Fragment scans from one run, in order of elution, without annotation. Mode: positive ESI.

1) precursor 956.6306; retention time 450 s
dominant (> 25 %): 762.5988 / 956.6272
intermediate (5–25 %): 184.0735

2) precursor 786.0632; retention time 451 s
dominant (> 25 %): 184.0742 / 768.6301
intermediate (5–25 %): 264.2680 / 588.5718 / 606.5802 / 767.6422 / 783.6285
minor (≤ 5 %): 125.0010 / 761.6470

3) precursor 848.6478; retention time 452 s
dominant (> 25 %): 663.6179 / 790.6206 / 848.6418
intermediate (5–25 %): 184.0744 / 661.6088 / 662.6138 / 789.6181

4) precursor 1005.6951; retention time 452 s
dominant (> 25 %): 811.6647
intermediate (5–25 %): 184.0737 / 1005.6996

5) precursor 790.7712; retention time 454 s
dominant (> 25 %): 184.0738 / 185.0768
intermediate (5–25 %): 186.0781 / 262.2531 / 264.2689 / 605.5492 / 610.5895 / 788.0880
minor (≤ 5 %): 125.0002 / 628.6015

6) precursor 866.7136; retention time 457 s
dominant (> 25 %): 866.7169
intermediate (5–25 %): 628.6017 / 790.6531 / 808.6648
minor (≤ 5 %): 59.0630 / 184.0734 / 262.0519 / 610.5900 / 646.6134 / 681.5786

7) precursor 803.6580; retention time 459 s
dominant (> 25 %): 623.6121 / 641.6224 / 803.6616
intermediate (5–25 %): 184.0732 / 606.5534 / 622.6072 / 640.6184 / 786.6636
minor (≤ 5 %): 605.5967 / 624.5663

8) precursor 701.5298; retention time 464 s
dominant (> 25 %): 59.0628 / 701.5323
intermediate (5–25 %): 495.2665 / 551.3236 / 551.3546
minor (≤ 5 %): 184.0692 / 439.2181 / 495.2493 / 684.4548

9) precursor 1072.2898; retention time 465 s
dominant (> 25 %): 1072.3043
intermediate (5–25 %): 341.0176 / 355.0716 / 371.1013 / 429.0854 / 445.1205 / 1037.2756
minor (≤ 5 %): 184.0733 / 281.0506 / 503.1104

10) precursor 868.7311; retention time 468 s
dominant (> 25 %): 868.7279
intermediate (5–25 %): 184.0740 / 630.6197 / 648.6292 / 683.5965
minor (≤ 5 %): 675.6379 / 781.6084 / 810.5886 / 810.6429 / 810.6901

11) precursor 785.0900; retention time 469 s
dominant (> 25 %): 264.2705 / 604.5955 / 622.6080 / 785.0938
intermediate (5–25 %): 184.0736 / 265.2709 / 602.5881 / 603.5906 / 643.5914 / 766.6536

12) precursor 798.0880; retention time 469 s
dominant (> 25 %): 617.6030 / 779.6529
intermediate (5–25 %): 184.0766 / 262.2546 / 263.2567 / 599.5960 / 616.6049 / 657.5828 / 780.6495 / 798.0969

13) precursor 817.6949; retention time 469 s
dominant (> 25 %): 602.5853 / 620.5959 / 782.6467 / 800.6570
intermediate (5–25 %): 264.2696 / 590.5853 / 817.6914
minor (≤ 5 %): 604.6001 / 638.6066 / 730.5740

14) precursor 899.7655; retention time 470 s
dominant (> 25 %): 620.5977 / 782.6462 / 841.6464 / 899.7632
intermediate (5–25 %): 264.2664 / 602.5841 / 714.6464 / 800.6620
minor (≤ 5 %): 480.3351 / 638.6055

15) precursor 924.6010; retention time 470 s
dominant (> 25 %): 730.5719 / 866.6607 / 924.5987
intermediate (5–25 %): 195.0366 / 339.2894 / 392.2946 / 589.5565
minor (≤ 5 %): 184.0741 / 462.2934 / 739.6494

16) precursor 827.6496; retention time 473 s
dominant (> 25 %): 629.6030 / 647.6138 / 792.6675 / 809.6652 / 810.6774
intermediate (5–25 %): 264.2683 / 612.6031 / 617.6027 / 630.6154 / 646.6104

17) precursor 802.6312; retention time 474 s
dominant (> 25 %): 622.6116 / 640.6221
intermediate (5–25 %): 184.0735 / 604.5967 / 605.6050 / 767.6566 / 784.6569 / 785.6673
minor (≤ 5 %): 284.2954

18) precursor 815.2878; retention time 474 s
dominant (> 25 %): 184.0739
intermediate (5–25 %): 185.0766
minor (≤ 5 %): 125.0005 / 186.0777 / 796.6735

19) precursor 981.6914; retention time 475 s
dominant (> 25 %): 787.6672
intermediate (5–25 %): 184.0736 / 981.6943

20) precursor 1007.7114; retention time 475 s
dominant (> 25 %): 813.6826
intermediate (5–25 %): 184.0740 / 1007.7109

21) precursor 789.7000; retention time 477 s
dominant (> 25 %): 184.0742 / 185.0771
intermediate (5–25 %): 186.0784 / 771.6591
minor (≤ 5 %): 125.0002 / 787.1271

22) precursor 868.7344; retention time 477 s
dominant (> 25 %): 792.6696 / 868.7292
intermediate (5–25 %): 59.0637 / 264.2693 / 612.6058 / 630.6169 / 810.6793
minor (≤ 5 %): 648.6256 / 865.9453

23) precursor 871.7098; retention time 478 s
dominant (> 25 %): 813.6804
intermediate (5–25 %): 184.0738
minor (≤ 5 %): 766.6512 / 795.6774

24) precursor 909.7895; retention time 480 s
dominant (> 25 %): 630.6149 / 792.6654 / 810.6786 / 909.7791
intermediate (5–25 %): 264.2686 / 612.6053 / 648.6287 / 689.6420
minor (≤ 5 %): 491.3554 / 849.6265

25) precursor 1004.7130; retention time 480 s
dominant (> 25 %): 195.0359 / 792.6682 / 1004.7066
intermediate (5–25 %): 630.6144 / 810.6748
minor (≤ 5 %): 116.9683 / 264.2699 / 612.5977 / 648.6285 / 810.5838

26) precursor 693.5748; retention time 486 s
dominant (> 25 %): 693.5703
intermediate (5–25 %): 59.0632 / 341.3045 / 578.5143
minor (≤ 5 %): 203.1813 / 269.2259 / 287.2408 / 361.2756 / 627.5161 / 675.6605

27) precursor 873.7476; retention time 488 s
dominant (> 25 %): 815.6953
intermediate (5–25 %): 184.0742 / 688.6303

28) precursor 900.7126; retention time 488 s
dominant (> 25 %): 842.6597 / 900.7000
intermediate (5–25 %): 184.0742 / 715.6557

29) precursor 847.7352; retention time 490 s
dominant (> 25 %): 650.6392 / 662.6125 / 668.6504 / 789.6768 / 830.7010
intermediate (5–25 %): 184.0733 / 661.6088 / 789.6002 / 812.6860
minor (≤ 5 %): 632.6255

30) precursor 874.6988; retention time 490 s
dominant (> 25 %): 689.6387 / 816.6423
intermediate (5–25 %): 184.0739

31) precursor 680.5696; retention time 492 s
dominant (> 25 %): 59.0627 / 382.3008 / 383.3036 / 407.3140 / 408.3167 / 409.3203 / 574.4901 / 575.4872 / 607.3865 / 663.4516

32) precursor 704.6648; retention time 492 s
dominant (> 25 %): 59.0628 / 704.6599
intermediate (5–25 %): 60.0660
minor (≤ 5 %): 155.0055 / 184.0705 / 262.2512 / 265.2584 / 340.2896 / 419.2549 / 628.6017

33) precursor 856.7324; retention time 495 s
dominant (> 25 %): 838.7033 / 856.7287
intermediate (5–25 %): 618.6166 / 658.6373 / 659.5924 / 676.6474 / 780.6674
minor (≤ 5 %): 264.2697 / 675.6450 / 798.6818

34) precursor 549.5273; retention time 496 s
dominant (> 25 %): 149.0598 / 167.0706 / 419.3519 / 420.3549 / 476.4170
intermediate (5–25 %): 107.0500 / 150.0634 / 168.0733 / 475.4150 / 532.4796

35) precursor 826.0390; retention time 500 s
dominant (> 25 %): 645.6323 / 807.6887
intermediate (5–25 %): 262.2532 / 263.2566 / 627.6271
minor (≤ 5 %): 644.6313 / 663.6474 / 664.6548 / 766.6025

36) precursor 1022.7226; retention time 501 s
dominant (> 25 %): 195.0360 / 1022.7187
intermediate (5–25 %): 648.6271 / 810.6843 / 828.6951
minor (≤ 5 %): 116.9677 / 184.0746 / 630.6144

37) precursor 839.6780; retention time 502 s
dominant (> 25 %): 659.6508 / 821.7030
intermediate (5–25 %): 264.2685 / 265.2718 / 641.6402 / 658.6478 / 677.6625
minor (≤ 5 %): 292.3001

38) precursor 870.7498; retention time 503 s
dominant (> 25 %): 632.6313 / 794.6816 / 870.7408
intermediate (5–25 %): 59.0634 / 264.2683 / 614.6204 / 650.6426 / 812.6922
minor (≤ 5 %): 184.0730 / 867.9481

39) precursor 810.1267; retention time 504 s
dominant (> 25 %): 264.2685 / 390.2757 / 419.3537 / 421.3656 / 630.6168 / 648.6340 / 669.6140 / 792.6706
intermediate (5–25 %): 184.0743 / 774.6640

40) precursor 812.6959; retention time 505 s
dominant (> 25 %): 614.6172 / 632.6268 / 794.6777
intermediate (5–25 %): 264.2676 / 282.2786 / 602.6200 / 616.6343 / 650.6390 / 796.5289 / 812.6887

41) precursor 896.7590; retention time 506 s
dominant (> 25 %): 896.7539
intermediate (5–25 %): 184.0748 / 658.6443 / 820.7000
minor (≤ 5 %): 59.0626 / 264.2681 / 711.6240 / 836.6651 / 838.6889 / 838.7131

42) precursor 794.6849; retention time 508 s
dominant (> 25 %): 794.6805
intermediate (5–25 %): 264.2690 / 614.6213 / 632.6295
minor (≤ 5 %): 252.2687 / 282.2790 / 368.3879 / 602.6193 / 616.6346 / 792.1354

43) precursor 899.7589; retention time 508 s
dominant (> 25 %): 632.6315 / 794.6785 / 812.6944 / 841.7141 / 899.7603
intermediate (5–25 %): 184.0741 / 264.2683 / 614.6191 / 714.6418 / 839.6890

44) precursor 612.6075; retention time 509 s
dominant (> 25 %): 264.2699 / 313.2778 / 339.2939 / 577.5233 / 579.5496 / 612.6049
intermediate (5–25 %): 255.2361 / 341.2986 / 579.5309
minor (≤ 5 %): 57.0737

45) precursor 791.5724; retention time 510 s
dominant (> 25 %): 195.0370
intermediate (5–25 %): 184.0746 / 606.5531 / 791.5682
minor (≤ 5 %): 116.9691

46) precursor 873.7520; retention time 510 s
dominant (> 25 %): 694.6689 / 815.6961 / 856.7195 / 873.7495
intermediate (5–25 %): 184.0746 / 676.6580 / 688.6306

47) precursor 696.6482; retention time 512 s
dominant (> 25 %): 100.1137 / 696.6447
intermediate (5–25 %): 581.5388 / 636.4965
minor (≤ 5 %): 59.0635 / 83.0873 / 323.2270 / 678.6725

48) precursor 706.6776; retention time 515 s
dominant (> 25 %): 407.3166 / 409.3320 / 435.3480 / 573.4870 / 601.5159
intermediate (5–25 %): 263.2377 / 689.5681
minor (≤ 5 %): 59.0633

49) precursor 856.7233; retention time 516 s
dominant (> 25 %): 184.0747 / 658.6440 / 676.6588 / 694.6670 / 838.7084
intermediate (5–25 %): 292.3008 / 646.6482 / 715.6469
minor (≤ 5 %): 687.6255 / 853.9269

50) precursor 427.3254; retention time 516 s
dominant (> 25 %): 427.3282
intermediate (5–25 %): 162.9463 / 222.0209 / 264.2725 / 324.3250 / 418.3197
minor (≤ 5 %): 136.9255 / 184.0721 / 295.2134 / 418.8258

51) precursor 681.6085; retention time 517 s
dominant (> 25 %): 383.3137 / 384.3192 / 407.3162 / 408.3193 / 576.5058
intermediate (5–25 %): 59.0634 / 382.3029 / 409.3309 / 410.3341 / 575.5020

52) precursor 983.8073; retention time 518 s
dominant (> 25 %): 282.2793 / 308.2954 / 587.5370 / 789.6157 / 966.7809
intermediate (5–25 %): 280.2642 / 561.5226 / 700.5271 / 789.6729 / 983.8035

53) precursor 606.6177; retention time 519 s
dominant (> 25 %): 588.6034 / 606.6140
intermediate (5–25 %): 266.2846 / 340.3576
minor (≤ 5 %): 284.2967 / 412.4259 / 589.6013

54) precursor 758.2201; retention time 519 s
dominant (> 25 %): 758.2158
intermediate (5–25 %): 281.0500 / 341.0184 / 355.0685 / 415.0352 / 429.0881 / 503.1063
minor (≤ 5 %): 184.0739 / 221.0825 / 367.3259

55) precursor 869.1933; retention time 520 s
dominant (> 25 %): 184.0738 / 844.6796 / 845.6762 / 866.6583 / 867.6629
intermediate (5–25 %): 646.6408 / 685.5919 / 808.5780 / 809.5983 / 833.6018

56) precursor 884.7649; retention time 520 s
dominant (> 25 %): 884.7585
intermediate (5–25 %): 339.2907 / 423.3830 / 646.6449 / 687.6229 / 705.6394 / 808.6979 / 866.7284
minor (≤ 5 %): 195.0365 / 826.7098

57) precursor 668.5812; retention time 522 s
dominant (> 25 %): 395.3127 / 549.4857 / 668.5778
intermediate (5–25 %): 369.2968 / 397.3290 / 409.3295 / 423.3437 / 563.5034 / 633.5709 / 650.6331

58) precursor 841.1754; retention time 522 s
dominant (> 25 %): 184.0738 / 815.6960 / 837.6774
intermediate (5–25 %): 654.6116 / 660.6617 / 683.5918 / 778.6069 / 781.6211 / 807.5781 / 841.1776

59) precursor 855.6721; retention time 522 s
dominant (> 25 %): 844.6754 / 855.6776
intermediate (5–25 %): 184.0727 / 683.5938 / 714.6423 / 807.5876 / 839.6925 / 845.6827
minor (≤ 5 %): 817.7230 / 840.6896

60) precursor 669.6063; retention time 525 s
dominant (> 25 %): 669.6104
intermediate (5–25 %): 59.0631 / 395.3144 / 396.3203 / 398.3371 / 550.4880 / 564.5092 / 651.6406
minor (≤ 5 %): 283.2800 / 370.2968

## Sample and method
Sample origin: Mus musculus
Material: sciatic nerve
Method: QTOF positive mode
Treatment: control diet
Time: 36 weeks of age
Genotype: db/+ heterozygote
Strain: BL6 (C57BL/6J)
Data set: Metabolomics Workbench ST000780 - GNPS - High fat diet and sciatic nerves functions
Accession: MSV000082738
